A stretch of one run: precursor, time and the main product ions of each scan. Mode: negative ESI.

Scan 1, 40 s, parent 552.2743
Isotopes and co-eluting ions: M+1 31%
+++ (33-100%): m/z 281.251 / 283.244 / 327.229
++ (8-33%): m/z 45.000 / 78.956 / 140.011 / 229.193 / 242.029 / 242.044 / 506.271 / 506.290 / 506.319 / 552.274

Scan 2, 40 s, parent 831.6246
+++ (33-100%): m/z 129.056 / 687.552 / 742.534 / 757.577 / 831.630
++ (8-33%): m/z 61.987 / 685.523 / 743.526 / 757.550 / 816.552 / 816.580
+ (0-8%): m/z 142.962 / 253.223 / 255.233 / 281.242 / 659.499 / 686.524 / 688.547 / 688.587 / 746.499 / 746.518 / 758.567 / 759.570 / 766.545 / 770.600 / 771.560 / 772.575 / 816.512

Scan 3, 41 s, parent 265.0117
+++ (33-100%): m/z 61.990 / 79.959 / 96.960
++ (8-33%): m/z 68.994 / 72.084 / 112.986 / 116.074 / 129.056 / 180.032
+ (0-8%): m/z 80.963 / 171.039

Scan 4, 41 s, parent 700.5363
+++ (33-100%): m/z 180.030 / 281.246 / 700.537
++ (8-33%): m/z 61.988 / 79.956 / 96.964 / 253.217 / 255.226 / 265.142 / 265.158

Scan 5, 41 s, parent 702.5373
+++ (33-100%): m/z 253.217 / 700.526
++ (8-33%): m/z 122.988 / 227.208 / 255.228 / 267.228 / 281.246
+ (0-8%): m/z 78.958 / 180.030 / 241.212 / 254.221 / 255.237 / 389.369 / 436.271 / 446.292 / 466.278 / 466.326 / 700.452 / 700.474

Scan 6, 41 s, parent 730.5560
+++ (33-100%): m/z 702.510 / 730.564
++ (8-33%): m/z 253.214 / 255.235 / 267.232 / 269.246 / 281.242 / 700.508 / 702.573
+ (0-8%): m/z 227.200 / 241.214 / 241.227 / 256.231 / 282.249 / 283.258 / 466.335 / 480.287 / 670.522 / 703.534

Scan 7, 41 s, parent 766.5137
+++ (33-100%): m/z 61.990 / 303.241 / 746.506
++ (8-33%): m/z 281.251 / 283.236 / 283.267 / 304.233 / 327.227 / 328.236 / 418.264 / 436.274 / 480.302 / 673.527 / 673.542 / 689.565 / 692.498 / 716.515 / 730.522 / 747.505
+ (0-8%): m/z 255.233 / 256.233 / 281.235 / 305.238 / 305.256 / 673.502 / 687.533 / 716.489 / 730.556

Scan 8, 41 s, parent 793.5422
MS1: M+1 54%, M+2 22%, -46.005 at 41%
+++ (33-100%): m/z 61.989 / 793.552
++ (8-33%): m/z 700.515
+ (0-8%): m/z 281.244 / 327.227 / 716.500 / 716.523 / 716.553 / 719.527 / 719.561 / 743.538 / 744.554 / 766.561 / 766.588 / 774.541

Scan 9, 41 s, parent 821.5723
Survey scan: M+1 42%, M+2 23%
+++ (33-100%): m/z 61.987 / 821.566
++ (8-33%): m/z 793.536
+ (0-8%): m/z 744.554

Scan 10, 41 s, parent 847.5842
+++ (33-100%): m/z 61.988 / 821.570
++ (8-33%): m/z 744.550 / 770.577 / 773.587
+ (0-8%): m/z 144.955 / 281.253 / 744.515 / 744.573 / 770.534 / 771.568 / 822.570 / 822.594

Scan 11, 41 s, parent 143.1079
+++ (33-100%): m/z 79.958

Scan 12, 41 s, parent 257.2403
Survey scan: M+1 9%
+++ (33-100%): m/z 61.989 / 157.125 / 203.816 / 203.828 / 239.082 / 253.225

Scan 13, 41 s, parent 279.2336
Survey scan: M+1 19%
+++ (33-100%): m/z 59.013 / 79.956 / 96.958 / 100.930 / 142.952 / 144.943 / 257.241 / 269.244

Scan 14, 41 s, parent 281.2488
+++ (33-100%): m/z 61.990 / 72.079 / 79.955 / 96.961 / 110.972 / 116.070 / 121.028 / 129.048 / 132.045 / 180.036 / 196.009 / 263.237 / 279.242

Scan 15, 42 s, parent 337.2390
+++ (33-100%): m/z 255.233
++ (8-33%): m/z 59.011 / 283.267 / 325.188
+ (0-8%): m/z 59.020 / 96.961 / 157.118 / 325.199

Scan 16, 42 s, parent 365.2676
+++ (33-100%): m/z 255.233 / 283.269
++ (8-33%): m/z 61.988 / 169.097 / 255.116
+ (0-8%): m/z 59.018 / 109.074 / 110.977 / 112.036 / 114.020 / 114.033 / 135.035 / 137.070 / 149.035 / 149.059 / 157.122 / 174.059 / 211.108 / 211.122 / 241.218 / 255.100 / 271.073 / 284.256 / 325.178 / 337.191 / 337.305

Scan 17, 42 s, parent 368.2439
+++ (33-100%): m/z 61.988 / 283.269
++ (8-33%): m/z 169.100 / 255.226 / 284.266 / 365.338
+ (0-8%): m/z 45.990 / 59.012 / 79.959 / 108.018 / 114.033 / 337.191 / 337.307

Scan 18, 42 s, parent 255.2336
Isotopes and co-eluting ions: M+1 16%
+++ (33-100%): m/z 255.237
+ (0-8%): m/z 44.999 / 201.847 / 235.209 / 237.230 / 237.241

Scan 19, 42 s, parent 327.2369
+++ (33-100%): m/z 255.235

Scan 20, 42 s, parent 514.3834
+++ (33-100%): m/z 61.993 / 157.125 / 255.233 / 327.183
++ (8-33%): m/z 180.030

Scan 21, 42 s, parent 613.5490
+++ (33-100%): m/z 255.228
++ (8-33%): m/z 283.262 / 561.482
+ (0-8%): m/z 61.985 / 112.984 / 256.248 / 303.228 / 318.691 / 533.437 / 562.474

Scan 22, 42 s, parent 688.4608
+++ (33-100%): m/z 253.216 / 255.237
++ (8-33%): m/z 78.964 / 142.957 / 168.044 / 227.195 / 254.221 / 256.242 / 281.246 / 283.250 / 283.265 / 432.247 / 452.272 / 478.284 / 561.468 / 686.373 / 686.387

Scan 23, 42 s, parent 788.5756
+++ (33-100%): m/z 688.546
++ (8-33%): m/z 253.219 / 327.226 / 688.487 / 714.523 / 714.556
+ (0-8%): m/z 168.046 / 255.237 / 689.524 / 689.572 / 714.485 / 715.492 / 788.568

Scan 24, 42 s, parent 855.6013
+++ (33-100%): m/z 730.548
++ (8-33%): m/z 61.988 / 180.034 / 688.550 / 714.485 / 730.514 / 788.513 / 788.548 / 804.578 / 804.618 / 805.574 / 855.589
+ (0-8%): m/z 281.244 / 327.229 / 534.294 / 688.572 / 714.526 / 714.545 / 715.575 / 730.495 / 731.517 / 731.544 / 731.574 / 744.518 / 744.576 / 773.532 / 781.564 / 804.470

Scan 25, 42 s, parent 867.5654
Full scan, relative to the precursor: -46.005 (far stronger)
+++ (33-100%): m/z 61.988 / 730.522 / 730.571 / 730.586 / 793.548 / 793.575 / 794.573 / 855.573
++ (8-33%): m/z 180.036 / 688.513 / 688.572 / 788.544 / 793.520 / 804.558 / 804.598 / 855.532 / 855.602

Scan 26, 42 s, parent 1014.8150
+++ (33-100%): m/z 744.561 / 1014.823
++ (8-33%): m/z 255.228 / 256.035 / 561.485 / 716.496 / 716.526 / 717.527 / 730.533 / 730.560 / 745.531 / 793.563 / 794.545 / 855.569 / 867.451 / 867.509 / 867.546 / 867.595

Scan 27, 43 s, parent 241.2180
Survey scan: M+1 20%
+++ (33-100%): m/z 59.015 / 61.987 / 241.214
++ (8-33%): m/z 41.999 / 68.991 / 68.998 / 76.969 / 79.956 / 80.965 / 82.957 / 95.934 / 96.964 / 103.912 / 103.929 / 140.972 / 143.102 / 149.006 / 156.962 / 198.062 / 225.011

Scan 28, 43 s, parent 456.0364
+++ (33-100%): m/z 371.059
+ (0-8%): m/z 93.033 / 156.995 / 353.056 / 372.064

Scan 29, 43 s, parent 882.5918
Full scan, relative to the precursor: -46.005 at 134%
+++ (33-100%): m/z 180.028 / 371.062 / 882.585
++ (8-33%): m/z 61.988 / 372.072
+ (0-8%): m/z 110.971 / 121.942 / 142.954 / 156.990 / 164.935 / 277.032 / 383.089 / 808.557 / 808.589

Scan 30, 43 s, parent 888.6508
+++ (33-100%): m/z 129.056
++ (8-33%): m/z 142.957 / 180.030 / 716.504 / 744.565 / 882.580
+ (0-8%): m/z 116.966 / 157.122 / 253.212 / 478.290 / 717.497 / 717.546 / 745.550 / 814.517 / 882.480 / 882.526 / 882.651 / 883.603

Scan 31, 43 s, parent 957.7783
+++ (33-100%): m/z 687.540 / 888.644 / 957.779
++ (8-33%): m/z 129.054 / 144.969 / 255.237 / 659.528 / 688.532 / 716.515 / 716.549 / 744.549 / 744.576 / 882.610 / 889.616 / 889.674
+ (0-8%): m/z 61.988 / 142.944 / 146.963 / 659.477 / 688.502 / 716.466 / 743.515 / 888.547 / 889.641 / 898.691 / 954.772

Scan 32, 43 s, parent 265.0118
+++ (33-100%): m/z 61.989 / 79.959 / 96.958 / 180.030
++ (8-33%): m/z 68.998 / 116.073
+ (0-8%): m/z 72.083 / 112.990 / 129.053

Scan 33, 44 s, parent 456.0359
+++ (33-100%): m/z 371.059
+ (0-8%): m/z 156.997 / 372.061

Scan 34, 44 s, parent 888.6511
+++ (33-100%): m/z 129.056 / 371.057 / 716.523 / 888.652
++ (8-33%): m/z 744.553 / 745.543
+ (0-8%): m/z 142.956 / 142.967 / 144.955 / 157.115 / 253.221 / 717.535

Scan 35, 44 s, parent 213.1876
+++ (33-100%): m/z 61.988 / 68.994 / 96.960 / 118.925 / 132.998 / 135.008
++ (8-33%): m/z 80.967 / 93.033 / 112.987 / 113.069 / 123.900 / 197.991

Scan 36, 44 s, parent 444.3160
+++ (33-100%): m/z 236.109 / 293.169 / 371.051
++ (8-33%): m/z 59.009 / 61.988 / 116.923 / 137.036 / 157.113 / 166.010 / 180.025 / 221.149 / 223.027 / 265.158

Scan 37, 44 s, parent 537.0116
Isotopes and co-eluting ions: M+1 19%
+++ (33-100%): m/z 371.059
++ (8-33%): m/z 142.962
+ (0-8%): m/z 372.059 / 429.019 / 444.323 / 449.351 / 537.006

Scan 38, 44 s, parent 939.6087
+++ (33-100%): m/z 180.032
+ (0-8%): m/z 236.098 / 371.046 / 371.067 / 767.537

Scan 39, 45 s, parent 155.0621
+++ (33-100%): m/z 59.014
+ (0-8%): m/z 76.966 / 80.968

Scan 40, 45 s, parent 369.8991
+++ (33-100%): m/z 353.056
++ (8-33%): m/z 93.032 / 156.988 / 157.000 / 195.042 / 271.077 / 353.191
+ (0-8%): m/z 59.012 / 61.987 / 79.951 / 114.934 / 255.217 / 273.089 / 325.171 / 353.217 / 354.039

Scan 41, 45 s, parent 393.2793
+++ (33-100%): m/z 93.033 / 156.997 / 371.056
++ (8-33%): m/z 277.018 / 375.024
+ (0-8%): m/z 59.015 / 61.987 / 79.956 / 213.050 / 271.073 / 353.046 / 353.061 / 369.896 / 372.059 / 376.029

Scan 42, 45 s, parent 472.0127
+++ (33-100%): m/z 371.051
+ (0-8%): m/z 93.036 / 156.990 / 277.021 / 372.050 / 375.030

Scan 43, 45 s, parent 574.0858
+++ (33-100%): m/z 371.056
++ (8-33%): m/z 372.061
+ (0-8%): m/z 472.341 / 472.353

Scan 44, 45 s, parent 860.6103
+++ (33-100%): m/z 129.054 / 371.051
++ (8-33%): m/z 61.985 / 75.007 / 142.956 / 180.025 / 372.067 / 372.080 / 472.338 / 686.384 / 687.518 / 687.540 / 688.531 / 716.515 / 786.588 / 860.602

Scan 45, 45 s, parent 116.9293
+++ (33-100%): m/z 99.925
++ (8-33%): m/z 116.928

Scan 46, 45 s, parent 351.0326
+++ (33-100%): m/z 255.237
++ (8-33%): m/z 96.962 / 150.032 / 171.138
+ (0-8%): m/z 59.013 / 61.984 / 79.958 / 129.051 / 221.151 / 287.064 / 307.269

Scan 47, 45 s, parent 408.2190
+++ (33-100%): m/z 79.964 / 110.983 / 129.057 / 255.224 / 351.029 / 390.995
++ (8-33%): m/z 59.018 / 61.991 / 78.958 / 112.981 / 167.009 / 180.030 / 240.231 / 391.014

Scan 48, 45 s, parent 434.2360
+++ (33-100%): m/z 374.249 / 434.242
++ (8-33%): m/z 61.990 / 124.009 / 255.233 / 375.024 / 408.215 / 408.264
+ (0-8%): m/z 59.011 / 106.980 / 110.987 / 112.984 / 129.051 / 130.054 / 157.106 / 157.118 / 167.000 / 351.029 / 374.268 / 416.326

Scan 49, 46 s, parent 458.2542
+++ (33-100%): m/z 180.032 / 373.057 / 374.233 / 434.233
++ (8-33%): m/z 116.065 / 142.954 / 158.996 / 180.017 / 255.230 / 300.156 / 302.102 / 374.051 / 432.893 / 434.277 / 435.224

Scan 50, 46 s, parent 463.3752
+++ (33-100%): m/z 157.120 / 283.260
++ (8-33%): m/z 59.015 / 180.034 / 255.228 / 373.051 / 463.375
+ (0-8%): m/z 61.985 / 129.057 / 152.989 / 185.151 / 281.237 / 284.259 / 434.236 / 459.325

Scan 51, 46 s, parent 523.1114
+++ (33-100%): m/z 371.057
++ (8-33%): m/z 157.122 / 283.265 / 375.030 / 393.057
+ (0-8%): m/z 255.237 / 355.034 / 372.061 / 390.995 / 463.363 / 463.381

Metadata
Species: Homo sapiens
Acquired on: ABI Sciex 6600 TripleTOF
Study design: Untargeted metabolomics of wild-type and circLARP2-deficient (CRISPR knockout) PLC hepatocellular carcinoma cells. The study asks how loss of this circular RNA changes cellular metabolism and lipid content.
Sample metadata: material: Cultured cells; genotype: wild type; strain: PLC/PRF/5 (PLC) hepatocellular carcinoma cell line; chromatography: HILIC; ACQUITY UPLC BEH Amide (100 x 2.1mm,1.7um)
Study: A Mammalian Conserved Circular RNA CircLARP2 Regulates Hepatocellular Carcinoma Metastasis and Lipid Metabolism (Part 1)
